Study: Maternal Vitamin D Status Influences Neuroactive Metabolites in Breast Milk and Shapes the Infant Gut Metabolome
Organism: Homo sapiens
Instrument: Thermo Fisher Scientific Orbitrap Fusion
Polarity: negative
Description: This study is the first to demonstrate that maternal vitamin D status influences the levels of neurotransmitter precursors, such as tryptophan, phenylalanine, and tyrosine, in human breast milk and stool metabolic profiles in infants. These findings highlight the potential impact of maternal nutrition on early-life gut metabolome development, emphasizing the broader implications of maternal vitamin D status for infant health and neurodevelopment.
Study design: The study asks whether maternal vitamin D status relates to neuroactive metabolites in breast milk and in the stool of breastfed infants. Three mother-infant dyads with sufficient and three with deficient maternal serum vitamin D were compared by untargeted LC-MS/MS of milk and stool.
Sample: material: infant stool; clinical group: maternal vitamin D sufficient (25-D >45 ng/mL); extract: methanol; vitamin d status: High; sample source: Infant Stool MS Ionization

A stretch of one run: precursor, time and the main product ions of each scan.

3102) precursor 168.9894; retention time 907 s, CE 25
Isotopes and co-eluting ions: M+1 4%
168.9893/100%
85.8746/3%
143.1293/3%
103.1046/3%
86.0033/3%

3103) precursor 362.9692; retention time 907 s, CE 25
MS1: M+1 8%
202.0788/100%
168.9893/25%
318.9799/19%
202.1010/9%
202.0501/8%
118.9923/7%
202.1075/4%

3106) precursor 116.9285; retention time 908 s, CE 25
116.9282/100%
99.9254/49%
73.0291/17%

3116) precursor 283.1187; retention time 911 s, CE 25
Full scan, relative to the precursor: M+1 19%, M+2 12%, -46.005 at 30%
202.0788/100%
202.1011/10%
202.0500/9%
239.1291/6%
202.1138/3%

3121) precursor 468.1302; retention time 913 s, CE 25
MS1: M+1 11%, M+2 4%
202.0788/100%
202.1010/9%
202.0436/5%
202.1077/5%
394.1301/5%
440.1358/4%

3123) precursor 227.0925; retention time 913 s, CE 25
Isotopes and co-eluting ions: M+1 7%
202.0788/100%
202.1012/10%
139.1127/9%
202.0381/5%
202.1136/4%

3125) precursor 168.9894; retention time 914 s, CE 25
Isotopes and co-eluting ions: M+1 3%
168.9893/100%
89.9064/3%
66.0462/3%
66.0531/2%

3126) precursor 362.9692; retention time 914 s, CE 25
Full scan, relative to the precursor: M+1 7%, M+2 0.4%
202.0788/100%
168.9893/25%
318.9800/19%
202.1012/10%
118.9923/8%
202.0498/7%
202.0445/4%
202.1074/4%

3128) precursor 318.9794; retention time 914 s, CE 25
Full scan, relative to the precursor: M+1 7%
202.0788/100%
168.9893/96%
318.9797/77%
118.9923/36%
202.1011/12%
202.1074/6%

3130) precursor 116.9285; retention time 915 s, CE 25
116.9282/100%
99.9255/53%
73.0291/16%
99.0083/2%

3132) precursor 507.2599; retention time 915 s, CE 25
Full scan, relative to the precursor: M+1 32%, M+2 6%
202.0788/100%
193.0354/28%
202.1013/9%
113.0241/7%
202.0433/6%
202.1076/5%
72.9927/4%
131.0349/3%

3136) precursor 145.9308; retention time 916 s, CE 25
101.0603/100%
83.0499/81%
138.0463/48%
100.1110/47%
105.1356/47%

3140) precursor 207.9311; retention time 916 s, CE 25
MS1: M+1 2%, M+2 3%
202.0788/100%
202.1012/9%
101.9408/6%
202.8865/6%
145.9306/4%
117.9355/4%

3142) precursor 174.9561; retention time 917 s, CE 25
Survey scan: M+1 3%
146.9609/100%
118.9661/35%
55.5192/16%
84.2314/15%
53.0182/15%
88.4031/15%
75.2362/14%
164.3907/14%

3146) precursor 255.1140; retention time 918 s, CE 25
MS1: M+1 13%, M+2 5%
202.0788/100%
255.1142/20%
202.1011/11%
212.1082/4%

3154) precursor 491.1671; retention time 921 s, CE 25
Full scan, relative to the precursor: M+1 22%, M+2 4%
202.0788/100%
253.1349/11%
113.0241/10%
202.1010/10%
202.0505/6%
202.0438/5%
175.0248/5%
202.1075/5%

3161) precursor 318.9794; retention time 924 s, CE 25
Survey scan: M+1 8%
202.0788/100%
168.9893/97%
318.9797/77%
118.9923/42%
202.0960/13%
202.1006/9%
202.0445/4%
202.1148/4%
202.8874/3%

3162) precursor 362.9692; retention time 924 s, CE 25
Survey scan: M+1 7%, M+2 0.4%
202.0788/100%
168.9893/27%
318.9799/21%
118.9923/11%
202.1010/10%
202.1143/3%
202.8894/3%

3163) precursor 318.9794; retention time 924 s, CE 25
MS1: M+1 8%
202.0788/100%
168.9893/62%
318.9797/46%
118.9924/27%
202.0960/13%
202.1009/12%
202.1074/5%
202.8876/5%
202.0447/4%

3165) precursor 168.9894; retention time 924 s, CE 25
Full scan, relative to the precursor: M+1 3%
168.9893/100%
152.9373/3%
64.0700/3%
57.0871/3%

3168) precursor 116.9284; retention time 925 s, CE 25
116.9282/100%
99.9255/47%
73.0291/17%

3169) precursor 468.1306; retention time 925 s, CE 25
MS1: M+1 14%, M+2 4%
202.0788/100%
202.1012/11%
202.0500/7%
202.8876/4%
202.0443/4%

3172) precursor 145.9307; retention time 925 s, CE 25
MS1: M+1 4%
101.0604/100%
83.0500/79%
87.0083/45%
100.9334/39%
104.0821/39%
67.9829/35%
82.0237/33%
73.9776/30%

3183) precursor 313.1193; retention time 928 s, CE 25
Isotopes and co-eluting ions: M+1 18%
202.0788/100%
313.1197/31%
202.1012/11%
285.1246/7%
251.1193/6%
241.1346/4%
213.1037/4%
202.1135/4%
286.1278/3%
252.1225/3%

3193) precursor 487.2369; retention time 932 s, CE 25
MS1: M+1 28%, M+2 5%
202.0788/100%
487.2383/21%
202.1013/9%
202.0383/4%
202.1135/3%

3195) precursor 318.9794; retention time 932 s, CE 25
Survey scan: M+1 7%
202.0788/100%
168.9893/61%
318.9796/52%
118.9924/27%
202.1014/8%
202.0497/8%
202.0447/4%
202.1073/4%
169.9929/4%

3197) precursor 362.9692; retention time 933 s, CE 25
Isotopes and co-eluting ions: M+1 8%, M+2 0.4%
202.0788/100%
168.9893/30%
318.9799/23%
202.1011/11%
118.9923/9%
202.1078/5%

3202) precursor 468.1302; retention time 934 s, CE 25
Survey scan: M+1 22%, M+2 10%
202.0788/100%
202.1012/11%
202.0436/7%
394.1308/6%
440.1365/5%
202.1076/5%
376.1196/5%
422.1255/4%
202.8858/3%

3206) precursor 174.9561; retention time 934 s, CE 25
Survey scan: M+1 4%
146.9610/100%
118.9661/41%
150.9375/27%
151.1289/18%
150.9538/17%
52.9617/15%

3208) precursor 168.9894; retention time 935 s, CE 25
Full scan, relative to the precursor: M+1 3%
168.9894/100%
63.3890/3%
83.2099/3%
101.5040/3%
72.5211/3%
69.7094/3%
55.8046/3%
72.3781/3%
